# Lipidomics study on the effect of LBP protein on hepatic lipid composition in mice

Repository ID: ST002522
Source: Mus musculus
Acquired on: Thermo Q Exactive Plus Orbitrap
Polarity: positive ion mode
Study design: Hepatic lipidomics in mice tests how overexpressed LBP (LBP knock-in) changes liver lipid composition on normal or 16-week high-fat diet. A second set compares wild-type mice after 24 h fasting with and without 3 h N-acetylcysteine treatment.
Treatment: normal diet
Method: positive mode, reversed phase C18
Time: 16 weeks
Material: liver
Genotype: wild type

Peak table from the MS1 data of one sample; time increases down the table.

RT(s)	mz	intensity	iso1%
1121	294.244	7.5e4	-
1121	440.412	7.2e4	-
1121	232.062	7.1e4	-
1121	277.181	7.0e4	-
1121	219.139	6.9e4	-
1121	227.165	6.8e4	-
1123	265.254	1.5e5	-
1123	296.260	9.3e4	-
1123	380.339	8.7e4	-
1124	827.714	9.2e5	-
1124	692.768	3.2e5	-
1124	846.758	2.3e5	-
1124	225.210	2.2e5	-
1124	658.514	1.0e5	-
1125	874.789	7.6e5	65
1125	523.474	2.9e5	-
1125	932.867	2.5e5	79
1127	871.718	8.0e5	-
1127	256.265	6.8e5	-
1127	960.899	4.5e5	-
1127	299.259	4.3e5	-
1127	902.819	3.1e5	85
1127	575.505	1.6e5	-
1127	227.201	1.4e5	-
1127	341.270	1.3e5	-
1127	759.226	1.2e5	-
1127	255.124	9.6e4	-
1128	206.196	1.0e6	-
1128	1664.494	1.0e6	120
1128	391.286	9.5e5	-
1128	1690.506	6.7e5	-
1128	206.447	6.0e5	-
1128	253.217	3.2e5	-
1128	891.818	3.1e5	-
1128	519.411	2.3e5	-
1128	223.170	2.3e5	-
1128	269.249	2.3e5	-
1128	242.122	2.0e5	-
1128	281.176	2.0e5	-
1128	502.412	1.8e5	-
1128	381.317	1.4e5	-
1128	565.914	1.4e5	-
1128	285.155	1.2e5	-
1128	327.291	1.1e5	-
1129	301.544	6.9e5	-
1129	843.745	6.4e5	-
1129	919.848	3.2e5	-
1129	338.343	3.0e5	-
1129	1685.559	2.9e5	-
1129	357.301	1.9e5	-
1129	298.275	1.5e5	-
1129	249.222	1.4e5	-
1131	279.095	1.0e6	-
1131	219.702	1.0e6	-
1131	605.553	8.9e5	-
1131	899.750	8.6e5	62
1131	956.853	7.0e5	-
1131	282.280	6.7e5	-
1131	219.708	5.7e5	-
1131	339.291	4.8e5	-
1131	925.748	4.8e5	-
1131	281.249	4.2e5	-
1131	915.717	4.0e5	-
1131	1746.569	3.5e5	-
1131	488.397	2.9e5	32
1131	215.129	2.9e5	-
1131	419.317	2.6e5	-
1131	283.264	2.6e5	-
1131	942.737	2.5e5	-
1131	629.558	2.3e5	-
1131	565.521	2.2e5	-
1131	210.135	2.2e5	-
1131	257.139	1.8e5	-
1131	680.484	1.8e5	-
1131	239.150	1.4e5	-
1131	225.222	1.4e5	-
1131	287.242	1.4e5	-
1131	294.125	1.3e5	-
1131	221.118	1.1e5	-
1132	871.775	1.0e6	-
1132	314.279	4.5e5	-
1132	279.160	4.3e5	-
1132	237.222	2.7e5	-
1132	209.154	2.6e5	-
1132	600.523	2.6e5	63
1132	570.460	2.3e5	-
1132	383.318	2.2e5	-
1132	267.160	1.7e5	-
1132	356.290	1.6e5	-
1132	283.176	1.5e5	-
1132	235.170	1.5e5	-
1132	385.296	1.4e5	-
1133	976.931	3.7e5	73
1133	294.150	2.4e5	-
1133	241.181	2.2e5	-
1133	478.391	2.1e5	-
1133	394.354	1.9e5	-
1133	271.191	1.8e5	-
1133	452.397	1.8e5	-
1133	226.181	1.5e5	-
1135	300.146	8.0e5	-
1135	943.749	4.1e5	85
1135	990.949	4.0e5	-
1135	438.381	3.6e5	-
1135	237.084	3.1e5	-
1135	526.434	2.9e5	-
1135	285.244	2.5e5	-
1135	751.565	2.5e5	-
1135	358.369	2.4e5	-
1135	540.449	2.0e5	-
1135	330.301	1.7e5	-
1135	337.275	1.6e5	-
1135	261.067	1.5e5	-
1136	586.543	2.8e5	-
1136	899.807	2.3e5	-
1136	392.289	2.3e5	-
1136	283.228	2.1e5	-
1136	227.220	1.5e5	-
1137	992.963	9.0e5	72
1137	978.947	7.6e5	70
1137	227.213	2.4e5	-
1137	228.197	1.1e5	-
1137	302.307	1.0e5	-
1139	610.544	1.7e5	-
1139	233.227	1.0e5	-
1139	227.207	9.9e4	-
1139	323.259	9.2e4	-
1139	1665.503	8.2e4	-
1139	440.412	7.3e4	-
1139	355.341	5.9e4	-
1140	502.377	1.2e5	-
1140	295.265	1.2e5	-
1140	249.150	7.9e4	-
1140	569.909	7.4e4	-
1140	357.265	6.4e4	-
1141	253.254	8.9e4	-
1141	290.270	8.8e4	-
1141	213.186	7.9e4	-
1143	750.562	4.2e5	-
1143	455.390	2.8e5	-
1143	600.472	1.2e5	-
1143	852.709	1.1e5	-
1144	265.254	1.4e5	-
1144	257.268	9.6e4	-
1144	688.595	7.8e4	-
1144	505.395	7.8e4	-
1144	211.170	7.5e4	-
1144	1008.660	7.0e4	-
1144	925.748	7.0e4	-
1146	476.360	1.2e5	-
1146	216.069	9.0e4	-
1146	455.338	8.6e4	-
1146	292.228	8.1e4	-
1146	311.186	7.7e4	-
1146	215.165	7.0e4	-
1146	219.139	6.9e4	-
1146	685.439	6.8e4	-
1146	369.301	6.7e4	-
1146	302.142	6.4e4	-
1147	393.067	6.7e4	-
1148	214.254	1.0e5	-
1148	257.212	9.6e4	-
1148	427.380	7.9e4	-
1148	205.123	7.5e4	-
1148	300.291	7.0e4	-
1148	513.422	6.0e4	-
1150	764.578	5.5e5	-
1150	317.146	4.9e5	-
1150	303.131	2.1e5	-
1150	301.548	1.4e5	-
1150	527.438	1.1e5	-
1150	441.374	1.1e5	-
1150	864.805	1.1e5	-
1150	492.407	9.7e4	-
1150	276.197	8.7e4	-
1150	553.513	7.9e4	-
1150	880.937	7.6e4	-
1150	310.312	7.3e4	-
1150	810.758	6.0e4	-
1150	219.702	5.7e4	-
1151	227.202	1.3e5	-
1151	273.134	8.3e4	-
1151	639.579	7.3e4	-
1151	383.281	5.8e4	-
1154	239.226	4.1e5	-
1154	230.249	9.6e4	-
1154	251.165	9.5e4	-
1154	766.584	8.4e4	-
1154	316.249	8.3e4	-
1154	702.541	7.6e4	-
1154	614.539	7.1e4	-
1154	378.980	6.8e4	-
1154	681.488	5.8e4	-
1154	453.231	5.7e4	-
1154	925.893	5.7e4	-
1155	331.162	4.8e5	-
1155	293.176	7.5e4	-
1155	216.124	6.3e4	-
1157	313.202	8.3e4	-
1157	280.164	7.9e4	-
